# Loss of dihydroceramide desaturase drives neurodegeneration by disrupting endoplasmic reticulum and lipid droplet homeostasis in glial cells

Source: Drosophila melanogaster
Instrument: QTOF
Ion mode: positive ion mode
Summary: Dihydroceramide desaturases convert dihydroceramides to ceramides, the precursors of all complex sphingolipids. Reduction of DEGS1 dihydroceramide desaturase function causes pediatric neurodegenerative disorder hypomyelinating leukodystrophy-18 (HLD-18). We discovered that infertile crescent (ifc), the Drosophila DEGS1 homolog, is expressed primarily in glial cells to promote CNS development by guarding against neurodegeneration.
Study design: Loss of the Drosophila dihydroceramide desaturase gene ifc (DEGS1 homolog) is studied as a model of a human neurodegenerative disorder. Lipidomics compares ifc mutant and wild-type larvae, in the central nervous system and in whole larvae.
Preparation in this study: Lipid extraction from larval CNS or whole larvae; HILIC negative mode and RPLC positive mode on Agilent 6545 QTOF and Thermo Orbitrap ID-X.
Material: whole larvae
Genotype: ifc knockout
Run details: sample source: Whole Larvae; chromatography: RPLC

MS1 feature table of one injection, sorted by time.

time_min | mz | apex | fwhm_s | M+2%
15.06 | 874.488 | 1.4e3 | 9 | -
15.06 | 1435.973 | 1.2e3 | 6 | -
15.07 | 762.576 | 3.9e3 | 6 | -
15.07 | 1392.003 | 3.3e3 | 5 | 39
15.07 | 186.222 | 1.4e3 | 13 | -
15.07 | 729.023 | 1.4e3 | 7 | -
15.07 | 625.587 | 1.3e3 | 13 | -
15.08 | 940.510 | 2.9e3 | 7 | 23
15.08 | 858.587 | 1.8e3 | 4 | -
15.08 | 280.264 | 1.5e3 | 11 | -
15.08 | 239.225 | 1.3e3 | 9 | -
15.09 | 742.478 | 8.6e3 | 7 | 21
15.09 | 837.530 | 5.3e3 | 12 | -
15.09 | 1413.987 | 2.4e3 | 6 | 53
15.09 | 420.323 | 1.9e3 | 11 | -
15.09 | 512.503 | 1.9e3 | 15 | -
15.09 | 201.103 | 1.8e3 | 14 | -
15.10 | 763.593 | 7.6e3 | 6 | -
15.10 | 880.499 | 2.7e3 | 8 | -
15.10 | 936.653 | 2.5e3 | 11 | -
15.10 | 528.498 | 2.2e3 | 5 | -
15.10 | 721.545 | 1.8e3 | 8 | -
15.10 | 520.436 | 1.6e3 | 8 | -
15.10 | 123.086 | 1.5e3 | 9 | -
15.10 | 160.181 | 1.3e3 | 6 | -
15.11 | 706.440 | 8.0e3 | 6 | 12
15.11 | 700.431 | 6.5e3 | 5 | 14
15.11 | 749.579 | 3.7e3 | 6 | 22
15.11 | 1323.943 | 3.2e3 | 5 | 37
15.11 | 873.485 | 2.9e3 | 8 | -
15.11 | 1345.924 | 2.3e3 | 5 | 32
15.11 | 391.284 | 2.0e3 | 14 | -
15.11 | 1497.000 | 1.4e3 | 5 | 51
15.11 | 123.091 | 1.4e3 | 5 | -
15.11 | 113.081 | 1.3e3 | 10 | -
15.11 | 185.117 | 1.2e3 | 5 | -
15.11 | 521.456 | 8.4e3 | 7 | 16
15.11 | 427.378 | 5.8e3 | 6 | -
15.11 | 444.405 | 4.0e3 | 5 | -
15.11 | 57.070 | 2.0e3 | 7 | -
15.11 | 860.421 | 1.8e3 | 5 | -
15.11 | 774.427 | 1.6e3 | 6 | -
15.11 | 131.112 | 1.5e3 | 11 | -
15.11 | 441.298 | 1.4e3 | 9 | -
15.12 | 766.535 | 5.2e3 | 6 | -
15.12 | 879.495 | 4.6e3 | 8 | -
15.12 | 449.360 | 2.2e3 | 6 | -
15.12 | 514.484 | 1.8e3 | 5 | -
15.12 | 118.123 | 1.7e3 | 13 | -
15.12 | 85.051 | 1.5e3 | 12 | -
15.13 | 85.910 | 1.9e3 | 42 | -
15.13 | 360.362 | 1.4e3 | 11 | -
15.14 | 765.529 | 4.3e3 | 10 | -
15.14 | 714.505 | 3.4e3 | 6 | -
15.14 | 966.525 | 2.4e3 | 4 | -
15.15 | 863.512 | 5.9e3 | 8 | 16
15.15 | 914.510 | 4.3e3 | 10 | -
15.15 | 790.536 | 2.2e3 | 6 | -
15.15 | 700.489 | 1.4e3 | 16 | -
15.15 | 1461.989 | 1.3e3 | 3 | -
15.16 | 1440.002 | 2.9e3 | 4 | 45
15.16 | 976.481 | 1.6e3 | 8 | -
15.16 | 1418.021 | 4.7e3 | 5 | 39
15.16 | 1143.802 | 3.6e3 | 7 | -
15.16 | 955.502 | 2.0e3 | 8 | -
15.16 | 898.486 | 1.7e3 | 8 | -
15.16 | 1487.542 | 1.6e3 | 3 | -
15.17 | 840.505 | 1.9e3 | 8 | -
15.17 | 1109.771 | 1.5e3 | 3 | -
15.18 | 716.522 | 6.0e3 | 8 | -
15.18 | 824.528 | 2.0e3 | 7 | -
15.18 | 862.489 | 1.4e3 | 18 | -
15.19 | 1158.317 | 2.6e3 | 5 | -
15.19 | 1206.787 | 1.5e3 | 4 | -
15.19 | 1187.795 | 1.2e3 | 4 | -
15.19 | 1190.301 | 1.2e3 | 5 | -
15.20 | 184.073 | 5.0e3 | 6 | -
15.20 | 1534.583 | 4.0e3 | 5 | -
15.20 | 1145.314 | 3.0e3 | 5 | -
15.20 | 775.529 | 2.2e3 | 6 | -
15.20 | 800.590 | 1.7e3 | 10 | -
15.20 | 877.510 | 1.5e3 | 9 | -
15.20 | 1179.305 | 1.4e3 | 2 | -
15.20 | 1585.060 | 1.3e3 | 3 | -
15.20 | 483.405 | 4.3e3 | 7 | -
15.20 | 1523.084 | 4.2e3 | 5 | -
15.20 | 755.039 | 1.7e3 | 9 | -
15.20 | 1574.569 | 1.3e3 | 3 | -
15.20 | 1591.075 | 1.3e3 | 4 | -
15.21 | 1157.814 | 6.2e3 | 5 | -
15.21 | 954.499 | 3.4e3 | 7 | -
15.21 | 397.755 | 1.7e3 | 7 | -
15.21 | 838.536 | 1.4e3 | 5 | -
15.22 | 1486.083 | 6.8e3 | 6 | 52
15.22 | 1143.302 | 2.5e3 | 7 | -
15.22 | 769.049 | 1.9e3 | 6 | -
15.22 | 1510.577 | 1.8e3 | 6 | -
15.22 | 1517.064 | 1.6e3 | 4 | -
15.22 | 1508.063 | 1.5e3 | 7 | 105
15.22 | 776.532 | 1.3e3 | 5 | -
15.23 | 885.655 | 3.2e3 | 10 | -
15.23 | 1144.807 | 2.0e3 | 5 | -
15.24 | 797.515 | 3.4e3 | 10 | -
15.24 | 987.783 | 1.8e3 | 9 | -
15.24 | 876.506 | 1.8e3 | 8 | -
15.25 | 1500.043 | 1.3e3 | 3 | -
15.25 | 804.478 | 2.0e3 | 6 | -
15.25 | 966.525 | 1.3e3 | 6 | -
15.26 | 861.633 | 1.5e3 | 5 | -
15.26 | 755.998 | 1.4e3 | 3 | -
15.26 | 1122.275 | 1.3e3 | 4 | -
15.27 | 744.488 | 2.5e3 | 7 | -
15.27 | 1447.999 | 2.3e3 | 4 | -
15.27 | 1488.004 | 1.7e3 | 4 | -
15.27 | 1466.515 | 1.3e3 | 3 | -
15.28 | 1466.018 | 5.9e3 | 5 | 54
15.28 | 1432.487 | 1.4e3 | 4 | -
15.28 | 822.621 | 1.3e3 | 4 | -
15.29 | 721.502 | 4.5e3 | 5 | 23
15.30 | 743.483 | 5.2e3 | 6 | -
15.30 | 280.264 | 1.9e3 | 40 | -
15.30 | 1013.798 | 1.6e3 | 5 | -
15.30 | 800.444 | 1.5e3 | 14 | -
15.30 | 775.595 | 6.8e3 | 8 | -
15.30 | 886.436 | 2.1e3 | 9 | -
15.31 | 285.239 | 2.9e3 | 8 | -
15.31 | 1419.938 | 2.1e3 | 5 | 48
15.31 | 123.086 | 1.5e3 | 6 | -
15.32 | 772.443 | 1.7e3 | 5 | -
15.33 | 191.179 | 1.5e3 | 6 | -
15.33 | 1322.995 | 1.4e3 | 4 | -
15.34 | 426.367 | 1.4e3 | 35 | -
15.35 | 657.494 | 4.4e3 | 8 | -
15.35 | 209.190 | 3.2e3 | 5 | -
15.35 | 570.456 | 2.9e3 | 7 | -
15.35 | 149.024 | 2.1e3 | 45 | -
15.35 | 420.320 | 2.0e3 | 4 | -
15.35 | 448.348 | 1.3e3 | 33 | -
15.35 | 534.412 | 2.9e3 | 7 | -
15.35 | 538.447 | 2.4e3 | 6 | -
15.35 | 355.285 | 2.1e3 | 21 | -
15.35 | 1406.019 | 2.0e3 | 6 | -
15.35 | 494.493 | 1.4e3 | 6 | -
15.35 | 774.529 | 1.4e3 | 5 | -
15.36 | 610.573 | 8.5e3 | 8 | -
15.36 | 776.595 | 5.5e3 | 10 | -
15.36 | 1549.031 | 2.3e3 | 5 | 44
15.36 | 597.528 | 1.7e3 | 7 | -
15.36 | 1571.011 | 1.3e3 | 7 | 60
15.37 | 447.346 | 3.0e3 | 43 | -
15.37 | 658.499 | 2.1e3 | 7 | -
15.38 | 962.669 | 2.9e3 | 6 | 24
15.38 | 899.501 | 2.8e3 | 7 | -
15.38 | 543.403 | 1.6e3 | 7 | -
15.38 | 488.395 | 1.4e3 | 11 | -
15.39 | 553.458 | 1.7e3 | 7 | -
15.40 | 905.512 | 5.0e3 | 6 | 17
15.40 | 1001.798 | 3.7e3 | 6 | 26
15.40 | 611.577 | 3.5e3 | 14 | -
15.40 | 271.227 | 3.0e3 | 5 | -
15.40 | 572.522 | 1.4e3 | 5 | -
15.40 | 572.485 | 1.3e3 | 15 | -
15.40 | 453.394 | 7.9e3 | 5 | -
15.40 | 963.782 | 1.7e3 | 3 | -
15.40 | 760.032 | 1.4e3 | 5 | -
15.41 | 600.519 | 2.0e3 | 39 | -
15.42 | 509.360 | 5.7e3 | 4 | 17
15.42 | 521.381 | 4.0e3 | 14 | -
15.42 | 471.404 | 1.4e3 | 7 | -
15.43 | 792.551 | 3.0e3 | 7 | -
15.43 | 586.504 | 1.4e3 | 36 | -
15.44 | 640.587 | 2.5e3 | 14 | -
15.45 | 769.500 | 6.7e3 | 12 | 16
15.45 | 239.225 | 2.3e3 | 6 | -
15.45 | 791.481 | 1.6e3 | 8 | -
15.45 | 122.054 | 1.6e3 | 47 | -
15.45 | 848.637 | 1.4e3 | 5 | -
15.45 | 537.357 | 1.4e3 | 15 | -
15.46 | 747.520 | 4.1e3 | 6 | -
15.46 | 836.495 | 1.6e3 | 3 | 49
15.46 | 992.539 | 1.2e3 | 5 | -
15.47 | 940.525 | 3.3e3 | 6 | -
15.47 | 791.545 | 2.5e3 | 5 | -
15.47 | 864.513 | 2.1e3 | 4 | 53
15.48 | 889.527 | 3.6e3 | 6 | -
15.48 | 862.511 | 3.0e3 | 4 | -
15.49 | 684.457 | 1.8e3 | 6 | -
15.50 | 840.622 | 8.7e3 | 7 | 17
15.50 | 743.536 | 2.0e3 | 11 | -
15.50 | 980.515 | 1.9e3 | 6 | -
15.50 | 360.363 | 1.6e3 | 45 | -
15.50 | 1002.495 | 1.3e3 | 6 | -
15.50 | 1564.129 | 2.7e3 | 4 | 63
15.50 | 911.671 | 1.7e3 | 7 | -
15.50 | 667.375 | 1.6e3 | 6 | -
15.51 | 228.196 | 1.7e3 | 38 | -
15.51 | 729.346 | 1.5e3 | 6 | -
15.51 | 589.361 | 1.5e3 | 6 | -
15.52 | 599.389 | 7.8e3 | 6 | 9
15.52 | 425.363 | 4.5e3 | 35 | -
15.52 | 577.398 | 1.3e3 | 7 | -
15.52 | 902.517 | 1.3e3 | 9 | -
15.53 | 636.592 | 4.7e3 | 21 | -
15.53 | 616.378 | 1.8e3 | 6 | -
15.53 | 593.373 | 1.7e3 | 6 | -
15.53 | 327.253 | 1.4e3 | 23 | -
15.54 | 596.525 | 4.6e3 | 7 | 15
15.54 | 570.455 | 4.5e3 | 6 | -
15.54 | 582.509 | 4.1e3 | 7 | -
15.54 | 830.491 | 3.3e3 | 5 | 27
15.54 | 786.045 | 1.5e3 | 6 | -
15.55 | 209.190 | 5.5e3 | 6 | -
15.55 | 191.180 | 2.8e3 | 7 | -
15.55 | 538.447 | 2.0e3 | 6 | -
15.55 | 484.472 | 8.1e3 | 6 | -
15.55 | 506.454 | 3.8e3 | 6 | -
15.55 | 568.493 | 3.1e3 | 8 | -
15.55 | 575.410 | 3.1e3 | 8 | -
15.55 | 301.238 | 2.6e3 | 5 | -
15.55 | 121.101 | 1.6e3 | 11 | -
15.55 | 834.523 | 1.4e3 | 14 | -
15.56 | 296.259 | 2.6e3 | 41 | -
15.56 | 420.323 | 2.3e3 | 33 | -
15.56 | 543.403 | 1.5e3 | 8 | -
15.57 | 517.430 | 4.9e3 | 28 | -
15.57 | 676.491 | 3.2e3 | 8 | -
15.57 | 109.101 | 1.7e3 | 6 | -
15.58 | 563.503 | 1.6e3 | 9 | -
15.59 | 1458.052 | 1.5e3 | 6 | 47
15.60 | 801.611 | 7.3e3 | 6 | -
15.60 | 1496.062 | 3.6e3 | 6 | 41
15.60 | 798.460 | 1.3e3 | 6 | -
15.61 | 488.394 | 1.7e3 | 23 | -
15.62 | 1449.987 | 8.3e3 | 4 | 42
15.62 | 1471.969 | 3.4e3 | 4 | 43
15.62 | 772.562 | 1.9e3 | 7 | 35
15.62 | 1518.047 | 1.9e3 | 6 | 59
15.62 | 1450.487 | 1.4e3 | 4 | -
15.62 | 820.442 | 1.3e3 | 8 | -
15.63 | 674.556 | 7.2e3 | 5 | 14
15.63 | 788.598 | 1.8e3 | 7 | -
15.63 | 1493.955 | 1.6e3 | 5 | -
15.64 | 712.512 | 2.2e3 | 5 | -
15.64 | 397.347 | 2.2e3 | 5 | -
15.64 | 803.613 | 2.1e3 | 8 | -
15.64 | 774.444 | 1.9e3 | 8 | 29
15.64 | 728.521 | 1.6e3 | 7 | -
15.64 | 93.037 | 1.6e3 | 19 | -
15.64 | 769.544 | 1.5e3 | 4 | -
15.64 | 826.458 | 3.0e3 | 8 | -
15.64 | 861.548 | 2.0e3 | 6 | -
15.64 | 879.578 | 1.6e3 | 6 | -
15.65 | 799.533 | 3.6e3 | 4 | 22
15.65 | 912.451 | 2.1e3 | 10 | -
15.65 | 567.438 | 2.0e3 | 5 | -
15.65 | 123.091 | 1.6e3 | 4 | -
15.65 | 934.434 | 1.3e3 | 9 | -
15.66 | 794.577 | 1.4e3 | 5 | -
15.66 | 573.392 | 1.4e3 | 5 | -
15.67 | 419.316 | 5.9e3 | 43 | -
15.67 | 552.462 | 5.8e3 | 6 | -
15.67 | 282.279 | 2.8e3 | 44 | -
15.67 | 339.346 | 2.6e3 | 46 | -
15.68 | 557.418 | 5.6e3 | 5 | -
15.68 | 589.519 | 1.6e3 | 8 | -
15.69 | 368.425 | 2.1e3 | 44 | -
15.69 | 522.396 | 1.4e3 | 6 | -
15.69 | 392.332 | 6.0e3 | 6 | -
15.69 | 274.274 | 4.3e3 | 38 | -
15.69 | 796.584 | 3.5e3 | 7 | 20
15.69 | 537.373 | 2.2e3 | 9 | -
15.69 | 123.089 | 2.0e3 | 35 | -
15.69 | 512.503 | 1.9e3 | 24 | -
15.69 | 146.165 | 1.7e3 | 16 | -
15.69 | 104.107 | 1.5e3 | 18 | -
15.70 | 139.123 | 2.9e3 | 42 | -
15.70 | 113.082 | 2.7e3 | 18 | -
15.70 | 1015.815 | 1.9e3 | 6 | 36
15.70 | 95.085 | 1.5e3 | 9 | -
15.71 | 497.421 | 3.3e3 | 7 | -
15.71 | 587.389 | 2.0e3 | 8 | -
15.71 | 81.070 | 1.4e3 | 9 | -
15.72 | 598.540 | 2.9e3 | 8 | -
15.72 | 729.347 | 2.3e3 | 7 | -
15.72 | 97.064 | 1.9e3 | 8 | -
15.72 | 301.238 | 1.7e3 | 6 | -
15.72 | 152.107 | 1.4e3 | 19 | -
15.72 | 570.506 | 1.4e3 | 7 | -
15.73 | 601.519 | 8.0e3 | 9 | 12
15.73 | 795.515 | 5.0e3 | 6 | -
15.73 | 191.180 | 2.3e3 | 6 | -
15.73 | 391.285 | 2.1e3 | 44 | -
15.73 | 136.112 | 2.1e3 | 46 | -
15.73 | 593.373 | 1.9e3 | 7 | -
15.73 | 625.589 | 1.8e3 | 44 | -
15.73 | 817.495 | 1.7e3 | 6 | -
15.74 | 209.191 | 3.5e3 | 7 | -
15.74 | 773.534 | 3.1e3 | 5 | -
15.74 | 553.461 | 2.9e3 | 10 | -
15.74 | 285.238 | 2.8e3 | 8 | -
15.74 | 589.361 | 2.4e3 | 6 | -
15.74 | 616.379 | 2.3e3 | 7 | -
15.74 | 661.359 | 1.6e3 | 6 | -
15.74 | 577.396 | 1.5e3 | 6 | -
15.74 | 153.139 | 2.9e3 | 46 | -
15.74 | 201.103 | 2.4e3 | 26 | -
15.74 | 97.075 | 2.4e3 | 41 | -
15.74 | 59.060 | 1.3e3 | 12 | -
15.74 | 567.473 | 1.3e3 | 7 | -
15.74 | 633.506 | 1.2e3 | 14 | -
15.75 | 596.525 | 4.2e3 | 8 | -
15.75 | 57.070 | 2.0e3 | 41 | -
15.75 | 667.376 | 1.8e3 | 7 | -
15.75 | 230.248 | 1.8e3 | 18 | -
15.75 | 651.352 | 1.6e3 | 7 | -
15.75 | 129.102 | 1.5e3 | 19 | -
15.75 | 482.406 | 1.3e3 | 36 | -
15.76 | 582.509 | 4.5e3 | 7 | -
15.76 | 88.087 | 3.9e3 | 15 | -
15.76 | 568.492 | 2.5e3 | 8 | -
15.76 | 138.092 | 2.2e3 | 65 | -
15.76 | 506.420 | 1.7e3 | 19 | -
15.76 | 574.411 | 1.2e3 | 7 | -
15.77 | 118.123 | 2.1e3 | 39 | -
15.77 | 160.181 | 1.6e3 | 13 | -
15.77 | 226.952 | 1.3e3 | 11 | -
15.78 | 85.051 | 3.2e3 | 15 | -
15.78 | 699.487 | 1.6e3 | 7 | -
15.78 | 318.241 | 1.5e3 | 16 | -
15.79 | 142.159 | 1.6e3 | 21 | -
15.79 | 186.222 | 1.6e3 | 29 | -
15.79 | 288.290 | 1.5e3 | 19 | -
15.79 | 125.107 | 4.6e3 | 37 | -
15.79 | 135.084 | 2.1e3 | 56 | -
15.79 | 768.566 | 1.8e3 | 7 | -
15.79 | 90.976 | 1.4e3 | 12 | -
15.80 | 698.483 | 3.7e3 | 6 | -
15.80 | 425.215 | 1.7e3 | 17 | -
15.80 | 225.210 | 1.6e3 | 13 | -
15.80 | 720.455 | 1.4e3 | 5 | -
15.80 | 241.222 | 1.3e3 | 16 | -
15.81 | 155.129 | 2.1e3 | 37 | -
15.81 | 662.608 | 1.8e3 | 17 | -
15.81 | 687.182 | 1.3e3 | 4 | -
15.81 | 369.384 | 1.3e3 | 20 | -
15.82 | 239.225 | 3.2e3 | 15 | -
15.82 | 100.076 | 2.0e3 | 39 | -
15.82 | 686.182 | 1.7e3 | 5 | -
15.82 | 490.337 | 1.4e3 | 22 | -
15.83 | 441.298 | 2.1e3 | 17 | -
15.83 | 220.935 | 1.9e3 | 15 | -
15.83 | 110.009 | 1.6e3 | 20 | -
15.84 | 808.522 | 2.3e3 | 5 | -
15.84 | 317.241 | 2.2e3 | 13 | -
15.84 | 397.378 | 1.3e3 | 19 | -
15.85 | 131.163 | 2.7e3 | 47 | -
15.85 | 744.493 | 2.7e3 | 4 | -
15.85 | 764.584 | 2.0e3 | 6 | -
15.85 | 114.091 | 1.3e3 | 30 | -
15.85 | 780.552 | 1.2e3 | 9 | -
15.86 | 573.392 | 1.6e3 | 7 | -
15.88 | 774.529 | 2.6e3 | 7 | -
15.88 | 304.300 | 2.3e3 | 40 | -
15.88 | 599.504 | 2.2e3 | 7 | -
15.88 | 504.353 | 1.9e3 | 20 | -
15.89 | 557.418 | 4.8e3 | 6 | -
15.89 | 778.478 | 3.4e3 | 6 | 25
15.89 | 827.627 | 2.8e3 | 5 | 30
15.89 | 552.463 | 2.4e3 | 7 | -
15.89 | 111.091 | 2.1e3 | 39 | -
15.89 | 587.389 | 3.0e3 | 6 | -
15.89 | 1215.767 | 2.7e3 | 6 | 42
15.89 | 1231.741 | 1.5e3 | 6 | 77
15.89 | 938.468 | 1.4e3 | 7 | -
15.89 | 800.462 | 1.3e3 | 7 | -
15.90 | 1210.812 | 4.5e3 | 5 | 34
15.90 | 841.642 | 4.0e3 | 6 | -
15.90 | 497.420 | 3.6e3 | 6 | -
15.90 | 852.476 | 2.3e3 | 6 | -
15.90 | 920.461 | 1.4e3 | 6 | -
15.90 | 570.509 | 1.4e3 | 5 | -
15.91 | 563.408 | 1.8e3 | 5 | -
15.91 | 101.115 | 1.6e3 | 45 | -
15.92 | 598.540 | 4.9e3 | 5 | -
15.92 | 517.430 | 1.8e3 | 3 | -
15.92 | 584.525 | 1.8e3 | 5 | -
15.92 | 507.407 | 1.5e3 | 5 | -
15.93 | 545.418 | 4.0e3 | 5 | -
15.93 | 624.592 | 2.3e3 | 8 | -
15.93 | 421.440 | 1.4e3 | 5 | -
15.93 | 583.433 | 1.3e3 | 4 | -
15.94 | 850.251 | 6.2e3 | 5 | 68
15.94 | 541.462 | 1.6e3 | 10 | -
15.94 | 749.518 | 1.3e3 | 3 | -
15.94 | 561.392 | 1.3e3 | 5 | -
15.95 | 724.489 | 3.9e3 | 5 | -
15.95 | 769.515 | 1.7e3 | 2 | -
15.95 | 936.500 | 1.6e3 | 3 | -
15.96 | 890.510 | 8.3e3 | 4 | 12
15.96 | 812.495 | 7.2e3 | 4 | 58
